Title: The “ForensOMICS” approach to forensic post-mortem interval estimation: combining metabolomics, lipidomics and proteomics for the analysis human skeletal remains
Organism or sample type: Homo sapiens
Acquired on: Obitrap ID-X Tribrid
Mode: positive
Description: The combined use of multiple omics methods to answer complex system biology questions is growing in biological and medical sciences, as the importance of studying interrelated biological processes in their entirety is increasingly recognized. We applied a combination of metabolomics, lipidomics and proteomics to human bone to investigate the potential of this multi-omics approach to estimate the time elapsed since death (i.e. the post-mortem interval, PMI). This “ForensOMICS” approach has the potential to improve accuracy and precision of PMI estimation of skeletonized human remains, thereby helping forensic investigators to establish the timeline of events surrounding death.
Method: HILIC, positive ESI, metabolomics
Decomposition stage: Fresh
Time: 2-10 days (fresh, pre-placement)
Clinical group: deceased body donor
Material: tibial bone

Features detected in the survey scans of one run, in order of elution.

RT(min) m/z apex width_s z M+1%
4.60 612.7597 7.6e4 3 - -
4.60 523.6686 7.4e4 3 - -
4.60 539.3828 7.3e4 10 3 61
4.60 305.1564 7.2e4 3 - -
4.60 572.9325 7.2e4 3 - -
4.60 921.6891 7.0e4 5 - -
4.60 332.3304 6.9e4 6 - -
4.60 740.4624 6.7e4 6 1 30
4.60 848.5129 6.1e4 3 - -
4.60 201.1592 5.9e4 5 - -
4.60 864.0366 5.7e4 4 - -
4.60 249.1227 5.1e4 7 - -
4.60 666.4213 4.9e4 7 - -
4.60 469.8615 4.9e4 6 - -
4.60 640.7373 4.9e4 13 - -
4.60 627.0998 4.8e4 6 - -
4.60 626.3960 4.7e4 6 - -
4.60 820.5085 4.4e4 4 - -
4.60 744.4511 4.3e4 6 - -
4.60 467.8021 4.3e4 6 - -
4.60 924.6397 4.0e4 13 - -
4.60 727.5262 3.9e4 5 - -
4.60 397.2078 3.5e4 12 - -
4.60 440.3212 3.4e4 17 - -
4.60 701.5591 3.3e4 7 - -
4.60 886.0494 3.3e4 6 - -
4.60 392.7488 3.3e4 5 - -
4.60 705.5121 3.2e4 5 - -
4.60 527.4347 3.1e4 8 - -
4.61 616.4570 2.9e5 5 - -
4.61 195.1599 1.3e5 5 - -
4.61 493.9841 1.2e5 5 - -
4.61 577.3654 1.1e5 5 - -
4.61 581.7014 1.1e5 6 3 98
4.61 622.1034 9.9e4 3 3 66
4.61 194.1171 9.5e4 75 - -
4.61 445.2877 9.3e4 9 - -
4.61 598.0845 9.0e4 5 - -
4.61 423.2748 8.7e4 4 - -
4.61 665.7952 7.2e4 3 - -
4.61 637.1133 6.4e4 3 - -
4.61 424.3629 6.4e4 6 - -
4.61 644.4078 6.3e4 5 - -
4.61 144.1128 6.2e4 5 - -
4.61 569.0676 5.8e4 8 - -
4.61 556.4045 4.8e4 7 - -
4.61 611.7206 4.8e4 8 - -
4.61 732.5078 4.7e4 6 - -
4.61 244.1286 4.2e4 6 - -
4.61 339.1658 4.1e4 14 - -
4.61 521.7716 3.8e4 9 - -
4.61 453.4157 3.5e4 7 - -
4.61 700.4246 3.5e4 8 - -
4.61 240.1798 3.4e4 5 - -
4.61 749.5377 3.3e4 12 - -
4.64 266.1106 4.1e4 6 - -
4.68 558.9169 3.6e4 5 - -
4.68 181.0580 3.2e4 8 - -
4.69 173.4595 1.8e5 3 - -
4.69 273.1914 1.6e5 6 1 17
4.69 170.1283 1.5e5 5 - -
4.69 814.5746 1.5e5 6 - -
4.69 709.9457 1.3e5 4 - -
4.69 508.4562 9.3e4 25 - -
4.69 524.7078 9.0e4 2 - -
4.69 596.7112 8.9e4 5 - -
4.69 553.0201 7.1e4 2 - -
4.69 331.2445 6.2e4 4 - -
4.69 651.4552 6.1e4 5 - -
4.69 379.2489 5.1e4 4 - -
4.69 757.0340 5.0e4 6 - -
4.69 837.0886 4.6e4 16 - -
4.69 644.4580 4.3e4 3 - -
4.69 655.4130 3.9e4 9 - -
4.69 439.3819 3.6e4 17 - -
4.69 370.7354 3.2e4 9 - -
4.69 284.2062 3.1e4 10 - -
4.70 199.0708 4.2e4 5 - -
4.71 112.0865 1.2e5 2 - -
4.72 761.5378 3.1e4 6 - -
4.72 238.0792 1.9e5 5 - -
4.72 187.1258 7.3e4 53 - -
4.72 216.0973 7.1e4 4 - -
4.72 365.1431 6.4e4 5 - -
4.72 363.1651 4.6e4 8 - -
4.72 103.0863 4.2e4 20 - -
4.72 343.1608 3.9e4 5 - -
4.72 377.1427 3.5e4 6 - -
4.72 292.1264 3.4e4 5 - -
4.72 171.1376 3.3e4 10 - -
4.72 128.1008 3.3e4 5 - -
4.73 355.1607 5.7e4 5 - -
4.74 668.9821 5.0e4 11 - -
4.75 206.0395 1.2e5 6 - -
4.75 950.7243 4.6e4 17 - -
4.75 350.3260 4.6e4 9 - -
4.75 363.3100 3.9e4 17 - -
4.75 228.2316 3.8e4 51 - -
4.75 139.9875 3.5e4 20 - -
4.75 227.1272 3.5e4 13 - -
4.78 136.0613 2.6e5 2 - -
4.79 755.5294 2.9e5 9 - -
4.79 293.1213 2.5e5 6 1 11
4.79 254.1129 2.4e5 5 - -
4.79 777.5425 2.3e5 13 - -
4.79 835.5843 2.1e5 13 - -
4.79 709.4440 1.9e5 7 1 36
4.79 194.1283 1.8e5 3 - -
4.79 992.7433 1.7e5 13 1 60
4.79 753.4702 1.7e5 3 2 68
4.79 304.2992 1.6e5 21 - -
4.79 772.6128 1.5e5 14 - -
4.79 665.9195 1.4e5 12 - -
4.79 607.4285 1.2e5 14 - -
4.79 797.4958 1.1e5 5 1 46
4.79 861.6681 1.0e5 14 - -
4.79 552.4822 8.9e4 8 1 35
4.79 514.3894 8.1e4 3 - -
4.79 467.3004 7.8e4 6 - -
4.79 656.5295 7.2e4 16 1 49
4.79 924.1385 7.2e4 11 - -
4.79 327.3807 7.1e4 7 - -
4.79 183.0759 6.8e4 6 - -
4.79 468.3887 6.7e4 14 - -
4.79 226.1181 6.0e4 6 - -
4.79 271.1394 5.8e4 6 - -
4.79 776.4840 5.7e4 6 - -
4.79 580.9299 5.2e4 3 - -
4.79 945.6503 5.0e4 18 2 95
4.79 345.2309 5.0e4 14 - -
4.79 479.6427 4.8e4 7 - -
4.79 779.0466 4.7e4 3 - -
4.79 371.1923 4.3e4 9 - -
4.79 464.6334 4.0e4 10 - -
4.79 329.1925 3.9e4 6 - -
4.79 277.1904 3.7e4 15 - -
4.79 658.5084 3.5e4 8 - -
4.79 225.1341 3.5e4 6 - -
4.79 392.3733 3.4e4 14 - -
4.79 641.7758 3.2e4 6 3 173
4.80 799.5553 1.7e5 7 1 37
4.80 567.0260 1.4e5 7 3 78
4.80 728.5870 1.3e5 19 - -
4.80 731.9585 1.3e5 3 - -
4.80 721.5054 1.3e5 18 - -
4.80 492.2447 1.2e5 6 1 26
4.80 858.6007 9.5e4 4 - -
4.80 489.3135 9.1e4 7 - -
4.80 660.9846 8.9e4 10 - -
4.80 555.8543 8.2e4 6 - -
4.80 653.4132 7.7e4 3 - -
4.80 713.0082 7.5e4 3 - -
4.80 538.3443 5.7e4 5 3 58
4.80 445.7895 5.2e4 9 - -
4.80 784.4882 5.1e4 3 - -
4.80 270.1442 5.0e4 11 - -
4.80 344.1923 4.5e4 5 - -
4.80 697.4392 4.5e4 16 - -
4.80 483.4076 4.1e4 21 - -
4.80 837.0882 3.9e4 7 - -
4.80 842.5248 3.9e4 5 - -
4.80 614.4479 3.9e4 6 - -
4.80 228.2680 3.7e4 4 - -
4.80 527.4338 3.6e4 9 - -
4.80 578.7462 3.5e4 4 - -
4.80 700.4258 3.2e4 9 - -
4.82 820.5090 3.7e4 20 - -
4.84 687.9324 1.3e5 12 - -
4.84 866.0963 5.3e4 23 2 54
4.84 137.0584 5.2e4 6 - -
4.84 600.3815 4.8e4 10 - -
4.84 732.4598 4.5e4 13 - -
4.85 494.8109 2.5e5 3 - -
4.85 192.1127 1.6e5 6 - -
4.85 572.4308 1.6e5 9 - -
4.85 166.0719 9.8e4 6 - -
4.85 453.7846 5.5e4 3 - -
4.85 492.8157 5.3e4 6 - -
4.85 442.2290 4.3e4 11 - -
4.85 627.4350 4.0e4 5 - -
4.85 519.0418 3.9e4 10 - -
4.85 749.5390 3.8e4 7 - -
4.85 885.5483 3.3e4 17 - -
4.86 820.0108 7.5e4 4 - -
4.86 729.5903 6.4e4 19 - -
4.86 641.5379 4.8e4 18 - -
4.88 137.0647 1.8e5 5 - -
4.88 351.1635 1.3e5 6 - -
4.88 312.1547 8.6e4 6 - -
4.88 539.7169 6.3e4 6 - -
4.88 311.1706 5.8e4 6 - -
4.88 117.1383 5.3e4 6 - -
4.88 130.1626 3.6e4 6 - -
4.88 422.3837 3.6e4 7 - -
4.88 145.1332 3.4e4 6 - -
4.88 111.0550 3.4e4 5 - -
4.88 470.3320 3.2e4 5 - -
4.88 602.9426 3.1e4 20 - -
4.91 173.4615 6.9e4 6 - -
4.92 212.1026 6.0e4 8 - -
4.92 267.1058 1.1e5 7 - -
4.92 330.1652 5.3e4 10 - -
4.93 533.7166 2.0e5 3 1 10
4.93 252.0949 1.2e5 6 - -
4.93 228.0974 8.3e4 5 - -
4.93 642.1103 7.2e4 3 - -
4.93 171.1237 6.8e4 5 - -
4.93 815.0757 5.7e4 3 - -
4.93 492.3768 5.4e4 7 - -
4.93 754.4734 5.0e4 17 - -
4.93 564.0710 4.9e4 7 - -
4.93 279.1697 4.4e4 7 - -
4.93 245.1854 4.1e4 4 - -
4.93 885.5484 3.9e4 9 - -
4.93 741.4664 3.4e4 9 - -
4.98 174.1233 1.2e5 6 - -
4.98 184.0634 4.1e4 5 - -
4.99 594.4440 2.6e5 25 - -
4.99 836.0855 2.3e5 3 2 56
4.99 778.5452 1.4e5 2 - -
4.99 482.4044 1.4e5 5 - -
4.99 756.5327 1.2e5 10 - -
4.99 727.0238 1.2e5 3 - -
4.99 901.6232 1.0e5 8 2 107
4.99 596.3767 1.0e5 17 - -
4.99 599.8802 1.0e5 16 - -
4.99 511.3263 9.9e4 5 2 78
4.99 583.0745 9.4e4 5 - -
4.99 607.7623 8.5e4 6 - -
4.99 797.9975 8.3e4 3 - -
4.99 577.8672 7.9e4 2 - -
4.99 612.4256 7.1e4 3 - -
4.99 480.4253 6.8e4 10 - -
4.99 464.2987 6.5e4 6 - -
4.99 540.4460 6.5e4 14 - -
4.99 680.8039 5.9e4 5 - -
4.99 627.1005 5.7e4 3 3 70
4.99 624.9557 5.5e4 4 - -
4.99 666.1296 5.4e4 9 - -
4.99 708.5102 5.4e4 39 - -
4.99 597.5120 5.3e4 7 - -
4.99 261.1303 5.0e4 23 - -
4.99 888.1097 4.8e4 6 - -
4.99 779.0476 4.7e4 3 - -
4.99 328.2320 4.5e4 5 - -
4.99 131.0811 4.4e4 3 - -
4.99 139.0862 4.4e4 6 - -
4.99 864.0366 4.3e4 9 - -
4.99 710.4953 4.2e4 6 - -
4.99 284.2063 4.2e4 17 - -
4.99 608.0967 4.1e4 7 - -
4.99 664.4561 4.0e4 2 - -
4.99 372.2593 3.9e4 12 - -
4.99 423.7767 3.8e4 3 - -
4.99 578.7459 3.7e4 12 - -
4.99 469.8619 3.7e4 14 - -
4.99 401.7629 3.7e4 6 - -
4.99 284.1780 3.3e4 19 - -
4.99 886.0496 3.3e4 7 - -
4.99 385.3788 3.2e4 19 - -
4.99 657.5327 3.2e4 6 - -
5.02 479.6427 3.2e4 10 - -
5.03 482.3234 1.7e5 7 1 33
5.03 592.3163 4.2e4 13 - -
5.03 584.4719 3.4e4 9 - -
5.03 464.6333 3.4e4 8 - -
5.04 297.1549 4.0e4 5 - -
5.04 270.1442 3.2e4 11 - -
5.07 173.4602 2.3e5 2 - -
5.07 464.4301 5.8e4 5 - -
5.07 427.2293 4.6e4 7 - -
5.07 143.1175 4.6e4 6 - -
5.07 196.1255 4.1e4 4 - -
5.07 141.1019 3.9e4 6 - -
5.07 275.0477 3.8e4 5 - -
5.07 223.1171 3.4e4 11 - -
5.10 478.1900 7.6e4 5 - -
5.10 456.2084 4.7e4 7 - -
5.11 137.0646 4.5e4 7 - -
5.13 514.2261 1.2e5 6 1 20
5.13 258.9524 7.5e4 4 - -
5.13 273.0837 5.4e4 5 - -
5.14 175.0013 1.0e5 6 - -
5.14 475.2180 3.8e4 4 - -
5.15 138.0424 2.6e5 6 - -
5.15 110.0346 3.3e4 4 - -
5.16 181.0092 1.6e5 8 - -
5.16 548.2901 6.0e4 12 - -
5.16 317.0475 5.7e4 5 - -
5.16 680.8048 4.0e4 10 - -
5.16 281.9675 3.5e4 8 - -
5.16 137.4988 3.3e4 3 - -
5.16 820.5108 3.3e4 5 - -
5.17 567.3607 1.3e5 5 - -
5.17 636.7788 1.1e5 3 - -
5.17 250.1041 8.7e4 5 - -
5.17 272.0861 7.8e4 5 - -
5.17 594.9454 7.1e4 7 - -
5.17 732.4593 7.0e4 2 - -
5.17 626.0622 6.2e4 3 - -
5.17 170.0919 6.0e4 5 - -
5.17 480.3089 4.9e4 2 - -
5.17 641.5380 3.7e4 23 - -
5.17 658.5086 3.6e4 5 - -
5.17 864.0365 3.4e4 6 - -
5.17 527.4342 3.1e4 6 - -
5.19 114.0521 5.1e4 3 - -
5.20 114.0696 2.0e5 5 - -
5.21 289.0463 5.1e4 5 - -
5.21 115.0628 1.9e5 6 - -
5.21 249.1064 8.9e4 4 - -
5.21 501.3819 3.2e4 12 - -
5.22 173.4610 1.1e5 4 - -
5.22 293.1213 8.3e4 8 - -
5.22 297.2417 7.7e4 2 - -
5.22 333.2992 3.6e4 115 - -
5.23 835.5846 2.4e5 3 - -
5.23 567.0259 1.6e5 5 - -
5.23 592.7529 1.4e5 7 - -
5.23 756.5331 1.2e5 7 - -
5.23 504.2644 1.1e5 11 - -
5.23 563.7361 1.1e5 4 - -
5.23 858.6007 1.1e5 5 - -
5.23 596.7112 9.7e4 6 - -
5.23 174.1232 8.7e4 5 - -
5.23 565.3593 8.2e4 7 - -
5.23 235.9728 7.8e4 6 - -
5.23 483.8776 7.7e4 15 - -
5.23 567.6947 6.8e4 3 - -
5.23 271.1395 6.6e4 7 - -
5.23 437.2352 4.3e4 8 - -
5.23 697.4393 4.0e4 7 - -
5.23 113.7231 3.9e4 4 - -
5.23 602.9428 3.5e4 11 - -
5.23 430.2641 3.3e4 7 - -
5.23 204.1225 3.2e4 4 - -
5.23 528.9065 3.2e4 10 - -
5.24 151.1437 1.6e5 6 - -
5.32 254.1169 1.3e5 9 1 24
5.32 593.0871 7.0e4 11 - -
5.32 722.5081 6.1e4 7 - -
5.32 708.5099 4.3e4 11 1 69
5.32 564.0705 3.9e4 7 - -
5.32 543.3390 3.8e4 6 - -
5.33 214.1181 6.3e4 7 - -
5.33 465.1934 3.8e4 9 - -
5.34 690.9951 5.6e4 20 - -
5.34 663.4523 4.4e4 11 - -
5.34 597.5118 3.8e4 9 - -
5.35 489.8059 4.7e4 11 - -
5.36 460.2385 9.9e4 11 1 24
5.36 554.0583 8.9e4 8 - -
5.36 569.0679 4.1e4 19 - -
5.36 467.8021 4.1e4 6 - -
5.36 906.6976 3.5e4 15 - -
5.36 837.0895 3.4e4 11 - -
5.36 130.1627 3.1e4 6 - -
5.37 721.5052 1.1e5 7 - -
5.37 863.5361 5.4e4 9 2 76
5.37 804.4875 4.9e4 5 - -
5.37 512.8214 4.7e4 15 - -
5.37 261.1301 4.7e4 5 - -
5.37 820.5090 4.1e4 16 - -
5.37 788.4784 3.6e4 10 - -
5.37 779.0481 3.2e4 13 - -
5.37 673.4948 3.2e4 6 - -
5.40 121.0644 6.1e4 7 - -
5.42 788.6082 1.4e5 4 - -
5.42 553.7240 1.1e5 10 - -
5.42 793.0630 9.2e4 2 - -
5.42 519.3757 5.0e4 6 - -
5.42 597.0460 4.8e4 3 - -
5.42 967.6636 4.6e4 6 - -
5.42 924.6416 4.5e4 7 - -
5.42 611.7211 4.4e4 4 - -
5.42 727.5257 3.6e4 9 - -
5.42 864.5318 3.6e4 9 - -
5.42 910.1221 3.5e4 11 - -
5.42 580.9296 3.4e4 3 - -
5.42 886.0505 3.2e4 4 - -
5.44 524.7079 5.9e4 5 - -
5.44 892.5411 4.6e4 6 - -
5.44 372.2592 4.2e4 10 - -
5.44 637.1134 3.9e4 16 - -
5.44 695.1449 3.8e4 3 - -
5.45 813.5717 2.4e5 15 - -
5.45 103.8080 1.9e5 4 - -
5.45 104.4065 1.7e5 5 - -
5.45 857.5974 1.6e5 5 - -
5.45 622.1034 1.2e5 9 - -
5.45 607.4286 1.2e5 16 - -
5.45 901.6250 9.6e4 4 - -
5.45 572.9328 7.3e4 8 - -
5.45 866.0965 6.2e4 6 - -
5.45 732.4609 6.1e4 3 - -
5.45 469.8621 6.0e4 4 - -
5.45 612.5036 5.5e4 10 1 53
5.45 945.6500 5.4e4 5 - -
5.45 965.7159 5.2e4 16 - -
5.45 789.6120 5.1e4 6 - -
